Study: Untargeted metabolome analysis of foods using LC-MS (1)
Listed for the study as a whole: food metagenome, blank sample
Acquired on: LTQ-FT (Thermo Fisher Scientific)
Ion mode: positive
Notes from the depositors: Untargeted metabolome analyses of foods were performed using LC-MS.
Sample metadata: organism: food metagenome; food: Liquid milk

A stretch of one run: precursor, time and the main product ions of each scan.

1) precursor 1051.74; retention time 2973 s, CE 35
330.208:68 459.030:13 550.354:22 697.591:93 812.891:100 843.324:76 926.527:24 978.589:98 1023.650:15 1034.886:62

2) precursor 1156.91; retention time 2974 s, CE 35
329.984:8 433.429:4 593.511:16 637.658:19 730.964:24 742.249:15 798.722:16 992.461:12 1019.669:7 1075.614:43 1077.149:15 1092.593:4 1099.038:31 1103.210:6 1107.384:100 1108.503:19 1123.056:12 1147.889:5

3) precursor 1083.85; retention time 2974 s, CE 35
624.021:18 716.622:6 973.475:19 1029.710:8 1040.983:6 1057.630:100 1074.702:7

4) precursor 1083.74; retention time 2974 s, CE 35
574.438:20 840.570:9 901.341:30 977.305:100

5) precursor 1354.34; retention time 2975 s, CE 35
965.714:8 1233.959:100 1255.329:18 1319.142:9

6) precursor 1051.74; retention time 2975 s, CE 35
285.181:52 779.345:40 797.443:35 837.948:35 861.622:35 984.763:60 1009.447:14 1015.491:100 1034.606:14 1037.179:62

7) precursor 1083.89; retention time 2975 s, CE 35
508.657:47 524.357:56 574.438:96 608.105:100 701.451:23 840.419:82 871.774:35 1048.721:36 1052.604:65

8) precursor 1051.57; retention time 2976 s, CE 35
522.074:21 625.443:44 781.676:57 847.366:15 889.124:23 960.622:72 974.208:10 980.095:10 1013.921:21 1017.739:46 1020.133:18 1033.542:100

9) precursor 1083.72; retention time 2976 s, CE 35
422.336:15 604.506:41 714.214:32 722.729:12 822.142:9 857.732:44 961.409:83 1000.387:70 1056.529:100 1068.871:33 1069.767:27

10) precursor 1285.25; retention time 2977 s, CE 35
785.438:9 818.640:7 927.940:19 933.564:22 1017.947:32 1035.955:27 1078.533:12 1167.938:31 1171.767:7 1197.451:22 1213.325:29 1232.687:49 1237.775:100

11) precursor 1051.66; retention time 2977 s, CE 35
579.553:16 817.538:25 894.441:31 912.093:38 969.230:77 1023.044:100

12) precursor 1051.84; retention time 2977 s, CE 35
525.353:17 623.375:16 648.603:8 790.403:6 855.693:14 953.362:26 1000.220:100 1002.380:10 1023.804:10

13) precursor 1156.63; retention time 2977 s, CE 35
436.460:41 590.455:65 621.370:22 795.932:21 937.536:100 1069.261:46 1111.907:68 1124.758:20 1133.312:20 1135.332:88 1139.540:57

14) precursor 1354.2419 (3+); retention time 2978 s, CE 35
1779.068:23 1786.616:31 1855.995:24 1882.977:23 1926.366:20 1933.823:29 1950.785:74 1959.903:22 1963.098:27 1975.282:19 1979.638:20 1983.028:19 1984.098:13 1984.807:36 1989.280:18 1994.298:16 1997.272:36 1998.775:100

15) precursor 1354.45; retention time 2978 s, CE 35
393.199:10 527.553:4 1015.465:13 1031.841:5 1151.716:7 1276.130:17 1298.799:73 1316.390:53 1317.689:7 1325.000:100 1338.595:53 1339.249:11

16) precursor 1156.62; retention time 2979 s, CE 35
582.533:29 593.104:28 779.631:43 910.458:49 1058.945:22 1113.275:28 1138.447:36 1139.507:100

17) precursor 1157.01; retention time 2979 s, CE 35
354.198:15 699.621:20 854.457:7 905.483:14 907.259:7 951.445:6 964.558:11 971.405:16 1104.798:29 1111.501:100 1132.153:78

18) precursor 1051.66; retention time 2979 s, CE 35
807.869:26 827.275:22 838.574:42 864.275:15 892.634:50 977.960:9 1029.640:41 1033.901:8 1034.795:100

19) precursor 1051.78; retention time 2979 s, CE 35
746.855:84 865.751:100 1016.254:64

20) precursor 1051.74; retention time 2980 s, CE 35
615.430:85 711.480:80 725.906:30 823.076:37 843.063:29 898.790:66 959.706:100 973.705:65 979.962:45

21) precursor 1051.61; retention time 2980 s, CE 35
625.102:15 898.675:18 931.520:49 966.884:100

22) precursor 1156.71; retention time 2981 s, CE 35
424.474:6 447.783:8 540.425:13 628.763:19 668.149:7 707.466:11 730.439:16 859.006:23 859.647:29 873.632:5 893.685:11 945.096:18 979.357:8 989.199:13 1068.501:16 1113.480:23 1140.444:100

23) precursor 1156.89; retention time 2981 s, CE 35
608.852:42 654.740:15 655.459:26 825.659:16 838.894:56 953.121:24 1013.587:30 1038.133:22 1050.060:90 1062.895:34 1082.187:33 1083.851:64 1094.699:30 1110.569:100 1122.955:79 1128.687:20 1133.586:16 1135.163:67

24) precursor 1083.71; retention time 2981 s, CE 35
656.376:10 676.902:22 962.640:12 1053.651:100 1054.618:25 1066.888:11

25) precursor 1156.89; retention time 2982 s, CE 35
614.211:40 708.523:25 724.093:25 764.991:36 899.099:17 905.231:15 958.275:29 1039.860:43 1045.934:21 1078.698:51 1079.440:52 1105.875:23 1106.873:100 1110.405:73 1111.361:17 1115.445:16 1139.497:47 1143.951:74

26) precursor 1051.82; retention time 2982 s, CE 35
559.301:59 666.328:91 939.737:77 1015.883:83 1018.218:26 1034.743:100

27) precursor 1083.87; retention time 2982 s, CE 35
411.327:50 453.459:77 495.115:45 582.906:71 625.293:52 657.710:87 699.186:44 861.438:18 985.416:18 995.499:100

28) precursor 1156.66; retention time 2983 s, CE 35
486.451:20 490.827:13 635.351:25 743.561:89 759.597:14 882.039:67 960.459:100 961.785:28 977.723:24 979.327:66 1014.623:91 1046.126:31

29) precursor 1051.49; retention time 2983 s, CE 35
833.594:16 873.503:100 886.439:19 958.604:90

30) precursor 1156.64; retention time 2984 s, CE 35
381.068:22 573.362:12 797.419:24 804.274:64 839.542:44 909.865:33 953.760:44 956.723:38 999.356:100 1012.690:16 1035.927:33 1056.793:28 1120.718:29 1128.440:89

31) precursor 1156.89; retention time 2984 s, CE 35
441.339:26 512.447:71 576.310:52 584.499:10 609.092:13 643.789:10 784.663:17 899.000:26 922.691:20 1024.887:8 1036.108:33 1046.263:100 1057.735:9 1060.581:16 1097.807:38 1119.151:60 1133.122:25

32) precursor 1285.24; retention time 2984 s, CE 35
544.610:30 717.601:16 730.829:24 797.909:52 910.203:30 946.038:26 959.253:35 1022.838:24 1036.378:34 1075.389:49 1147.445:24 1203.302:55 1220.764:17 1224.748:27 1228.125:78 1255.199:100 1255.928:70 1256.740:37

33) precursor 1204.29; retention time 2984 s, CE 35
563.125:29 720.580:62 765.115:23 837.641:56 853.720:27 873.520:23 1050.141:38 1056.662:26 1075.737:38 1090.852:38 1118.157:43 1131.307:51 1141.656:30 1151.984:24 1159.691:32 1175.700:46 1186.437:43 1187.081:100

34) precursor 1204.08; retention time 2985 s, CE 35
348.873:33 570.469:23 645.050:17 666.415:19 715.421:70 783.313:44 837.569:22 877.359:26 897.667:95 993.749:64 1059.169:36 1064.917:19 1077.224:16 1091.750:33 1101.701:36 1126.745:28 1175.736:46 1186.758:100

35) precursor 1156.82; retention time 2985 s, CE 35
602.612:24 681.029:42 898.661:19 925.938:43 928.408:41 954.933:16 960.983:17 1036.159:30 1039.514:22 1063.365:36 1066.629:7 1074.434:36 1095.071:8 1100.763:100 1102.564:63 1128.603:8

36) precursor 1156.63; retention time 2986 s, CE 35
711.435:38 743.597:84 940.658:23 1040.817:38 1055.390:34 1083.096:100

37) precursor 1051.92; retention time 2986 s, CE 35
363.177:6 366.849:13 407.357:12 566.557:8 655.173:52 668.661:43 747.786:12 878.117:46 882.587:6 929.189:40 981.852:37 1009.390:77 1012.580:43 1022.078:16 1025.681:100 1033.633:12 1035.734:50

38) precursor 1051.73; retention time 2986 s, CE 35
471.708:16 631.106:7 768.376:24 805.761:20 883.163:4 960.736:68 970.538:9 1004.704:100 1014.750:10 1023.962:4 1033.640:76 1034.646:21 1035.587:39

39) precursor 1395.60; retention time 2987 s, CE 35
385.758:49 632.510:15 678.750:12 844.021:18 935.894:10 1003.355:32 1034.859:14 1047.794:24 1094.862:39 1118.538:13 1151.897:21 1190.537:67 1191.184:9 1255.904:16 1362.611:100 1371.876:25 1377.949:10

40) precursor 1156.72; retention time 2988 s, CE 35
526.647:41 716.196:44 767.595:33 855.823:42 890.587:24 1000.246:44 1000.986:61 1005.233:33 1079.350:100 1138.744:19 1142.426:62

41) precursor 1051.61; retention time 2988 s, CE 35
527.207:51 570.432:36 625.597:37 716.141:12 732.220:100 811.704:63 938.920:37 963.562:16 980.943:67 998.380:32

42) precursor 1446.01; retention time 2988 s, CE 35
882.498:18 899.848:38 1122.607:19 1134.124:14 1151.704:33 1212.187:15 1231.911:13 1283.454:32 1308.551:34 1310.596:23 1320.226:18 1328.990:35 1336.312:48 1342.163:35 1380.566:100 1405.827:18 1406.600:53 1417.330:69

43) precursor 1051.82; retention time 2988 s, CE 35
577.554:20 668.605:9 800.061:20 810.938:29 840.516:100 921.738:9 939.699:4 998.900:16 1026.987:42 1027.682:6 1034.910:54

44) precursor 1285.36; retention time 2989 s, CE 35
793.618:22 898.693:15 1055.842:21 1097.853:17 1114.889:24 1151.783:16 1152.857:19 1158.564:24 1212.847:17 1218.827:24 1230.374:26 1231.922:17 1237.669:22 1245.368:18 1246.299:18 1255.753:42 1258.109:16 1260.417:100

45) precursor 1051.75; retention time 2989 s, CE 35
282.042:36 575.968:12 707.581:18 737.608:28 755.098:95 820.286:9 867.627:14 1002.051:28 1018.045:100

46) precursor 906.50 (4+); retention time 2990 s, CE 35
857.469:57 873.504:54 994.001:65 1094.417:44 1131.017:45 1164.278:36 1229.257:59 1945.529:45 1952.182:36 1961.527:45 1963.142:46 1976.343:71 1984.672:38 1986.493:42 1989.264:88 1990.269:49 1996.479:45 1997.724:100

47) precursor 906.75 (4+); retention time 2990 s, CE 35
857.695:34 873.665:38 876.740:55 921.213:24 994.071:54 995.776:33 1066.548:22 1094.435:100 1131.232:40 1164.647:45 1229.310:35 1285.875:43 1314.396:50 1880.873:32 1889.836:26 1894.643:27 1979.100:86 1992.366:92

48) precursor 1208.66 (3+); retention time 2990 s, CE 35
995.613:20 1052.706:45 1131.194:100 1164.547:54 1165.819:22 1285.613:47 1286.238:62 1314.415:50 1361.878:40 1362.936:20 1412.178:20 1412.788:46 1490.720:80 1640.849:36 1641.484:59 1962.194:24 1967.065:25 1995.915:30

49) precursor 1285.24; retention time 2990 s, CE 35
340.653:21 571.892:22 620.350:22 826.057:25 851.137:51 896.052:36 1096.033:20 1176.806:27 1202.468:26 1215.873:57 1230.538:58 1238.807:41 1247.809:22 1256.524:58 1259.145:100 1261.025:51 1264.989:94 1267.778:75

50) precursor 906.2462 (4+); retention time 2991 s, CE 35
857.723:73 873.756:82 876.637:75 921.143:53 942.071:47 993.965:69 995.572:39 1052.720:49 1066.561:38 1094.596:100 1131.299:87 1164.459:66 1229.349:72 1285.893:70 1314.381:66 1904.202:39 1960.746:57 1964.721:43

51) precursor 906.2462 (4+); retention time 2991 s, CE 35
857.584:41 873.567:37 876.580:41 993.974:36 1094.292:50 1131.085:42 1229.327:33 1314.161:29 1843.739:25 1877.928:43 1926.912:60 1955.994:29 1962.524:23 1965.261:31 1968.450:43 1979.774:62 1990.150:25 1998.752:100

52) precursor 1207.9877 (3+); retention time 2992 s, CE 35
1052.678:57 1130.979:69 1131.661:63 1164.661:65 1285.584:55 1286.208:51 1314.331:38 1361.911:48 1412.450:57 1490.686:100 1640.948:34 1641.594:72 1885.596:56 1959.552:44 1974.164:58 1981.933:33 1989.042:34 1990.589:42

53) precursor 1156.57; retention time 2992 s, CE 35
651.089:14 793.396:20 903.016:43 911.726:24 1017.519:16 1036.823:11 1037.798:14 1111.711:34 1112.864:20 1116.305:99 1118.335:40 1135.047:35 1138.391:43 1139.439:7 1141.867:100

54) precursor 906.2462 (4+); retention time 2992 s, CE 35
857.688:31 873.755:67 876.706:52 921.195:21 994.202:50 995.653:31 1052.717:27 1066.815:21 1094.716:84 1131.362:44 1164.544:43 1229.264:40 1285.819:26 1314.110:21 1314.813:25 1960.535:41 1965.638:100 1968.724:20

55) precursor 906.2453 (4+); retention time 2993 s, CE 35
857.553:66 873.616:76 876.628:63 942.134:28 994.442:38 995.670:39 1052.704:43 1094.492:100 1131.231:70 1164.530:66 1229.076:32 1229.759:41 1285.673:39 1314.321:36 1939.859:47 1949.681:51 1986.827:32 1998.637:40

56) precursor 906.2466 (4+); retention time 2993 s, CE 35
857.503:13 873.506:21 876.577:15 993.974:19 995.644:12 1052.785:7 1094.285:32 1131.022:10 1164.295:11 1229.072:9 1314.152:12 1858.973:5 1936.080:6 1955.646:100 1976.404:21 1981.426:13 1982.516:8 1988.818:24

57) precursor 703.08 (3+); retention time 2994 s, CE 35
626.331:10 654.966:6 664.063:100 665.086:5 834.262:17 939.023:54 939.667:14 995.745:44 1889.695:9 1897.017:6 1915.099:6 1916.041:11 1918.855:6 1947.586:5 1958.864:10 1979.332:14 1991.075:30 1998.275:68

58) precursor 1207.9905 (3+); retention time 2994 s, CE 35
1052.802:13 1131.021:15 1285.616:25 1361.744:12 1490.493:21 1640.985:24 1944.101:16 1947.460:31 1948.922:13 1953.599:23 1956.199:25 1970.587:52 1978.735:19 1980.244:41 1984.976:24 1986.662:100 1995.042:89 1996.088:13

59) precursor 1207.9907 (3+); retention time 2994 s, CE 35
799.575:18 995.676:21 1052.680:40 1066.844:28 1131.265:100 1151.501:29 1164.565:46 1165.851:22 1285.838:79 1314.110:23 1314.733:21 1361.843:32 1412.471:46 1490.725:66 1519.151:18 1641.327:77 1937.574:22 1995.716:19

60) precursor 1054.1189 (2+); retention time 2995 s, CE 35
898.604:16 939.274:87 956.547:33 995.741:100 1013.450:17 1094.712:21 1151.774:38 1152.799:19 1209.576:16 1264.916:18 1365.722:18 1460.908:43 1462.032:22 1667.033:26 1668.055:17 1940.767:25 1963.253:20 1971.075:19

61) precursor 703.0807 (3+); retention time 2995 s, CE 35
626.452:8 664.191:87 665.123:9 683.489:5 834.123:16 939.279:100 995.742:49 1922.123:24 1934.789:8 1949.130:5 1963.701:9 1969.594:6 1972.492:11 1975.852:19 1978.177:7 1986.185:6 1988.248:37 1996.337:17

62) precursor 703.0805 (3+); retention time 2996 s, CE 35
664.063:53 939.029:57 995.745:37 1901.369:41 1903.233:31 1912.477:37 1916.954:17 1935.923:12 1959.542:15 1966.838:100 1968.926:37 1970.728:41 1974.124:34 1983.071:33 1987.650:32 1991.552:46 1992.498:73 1994.469:14

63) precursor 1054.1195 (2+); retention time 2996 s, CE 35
898.622:27 939.053:84 956.557:52 995.597:84 1013.440:28 1094.738:33 1151.794:83 1365.855:26 1460.851:70 1666.924:36 1839.940:39 1915.712:23 1932.281:42 1955.212:22 1977.496:22 1979.579:83 1988.580:100 1992.769:25

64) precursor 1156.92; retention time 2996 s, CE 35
491.247:3 520.083:6 671.542:7 714.210:13 742.507:6 813.568:12 837.886:27 842.464:4 900.680:4 989.541:3 1095.012:41 1123.874:25 1136.526:100 1138.770:32

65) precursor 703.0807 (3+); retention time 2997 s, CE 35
547.959:4 626.415:12 664.117:100 665.039:5 683.685:4 834.200:18 939.162:94 995.693:55 1927.228:5 1955.489:11 1957.859:9 1977.455:14 1979.756:8 1980.423:13 1981.712:5 1991.952:8 1992.787:5 1995.945:4

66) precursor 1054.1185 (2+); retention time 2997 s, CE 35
898.670:22 939.240:76 940.911:12 956.518:27 995.784:100 1013.559:15 1094.727:23 1151.752:50 1152.840:22 1264.853:20 1365.844:14 1460.846:47 1462.064:22 1666.985:26 1668.088:18 1977.066:17 1985.055:20 1999.192:14

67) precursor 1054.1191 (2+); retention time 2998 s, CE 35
898.709:23 939.035:76 941.087:20 956.539:38 995.571:86 1013.623:18 1094.818:32 1151.775:63 1209.757:18 1264.935:19 1365.837:20 1460.927:55 1667.049:49 1956.731:34 1966.737:20 1984.285:13 1986.135:13 1992.869:100

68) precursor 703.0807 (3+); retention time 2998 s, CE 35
626.487:14 654.984:5 664.284:100 665.866:3 683.579:3 834.251:18 939.295:83 940.193:6 995.830:60 996.660:4 1893.968:4 1928.386:4 1957.204:49 1965.765:3 1975.764:9 1976.693:6 1989.379:5 1999.806:3

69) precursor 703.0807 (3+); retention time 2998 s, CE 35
626.377:25 664.016:98 833.968:40 939.055:100 995.544:78 1885.815:15 1908.103:16 1938.058:24 1948.516:41 1971.866:33 1973.725:15 1979.402:17 1982.111:25 1987.270:26 1988.217:58 1989.116:36 1989.954:16 1992.898:22

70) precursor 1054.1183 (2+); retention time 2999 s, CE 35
898.725:18 939.244:70 941.351:23 956.482:36 995.799:100 1013.512:22 1094.762:21 1151.854:52 1152.867:26 1365.809:22 1460.983:48 1461.910:21 1666.897:30 1668.023:17 1937.421:21 1967.325:21 1984.804:47 1993.457:35

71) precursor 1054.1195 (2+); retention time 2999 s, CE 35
898.693:27 939.082:82 941.139:18 956.610:30 995.593:100 1094.746:25 1151.769:72 1209.632:20 1264.959:18 1365.838:29 1460.909:82 1666.975:40 1871.991:18 1884.790:20 1966.280:29 1982.967:40 1989.632:17 1995.700:45

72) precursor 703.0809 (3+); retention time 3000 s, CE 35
626.351:16 664.069:80 834.126:28 939.105:98 995.554:44 1885.779:14 1953.709:14 1959.835:13 1963.116:12 1966.802:100 1968.164:13 1970.872:11 1980.301:11 1983.573:24 1986.307:70 1988.584:60 1989.667:34 1994.755:26

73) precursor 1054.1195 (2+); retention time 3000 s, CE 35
843.390:16 939.339:100 940.240:17 956.462:31 957.457:17 995.540:60 996.143:58 996.782:20 1013.550:20 1094.724:24 1151.835:44 1152.759:30 1264.776:20 1460.945:50 1462.001:31 1666.967:30 1667.957:27 1937.536:17

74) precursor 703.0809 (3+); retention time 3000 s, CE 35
441.198:5 626.417:17 664.268:100 665.581:4 834.167:22 939.075:49 939.751:52 995.516:23 996.121:35 1812.210:5 1948.697:9 1970.518:4 1975.771:7 1981.660:4 1985.098:18 1988.300:4 1995.454:4 1998.250:5
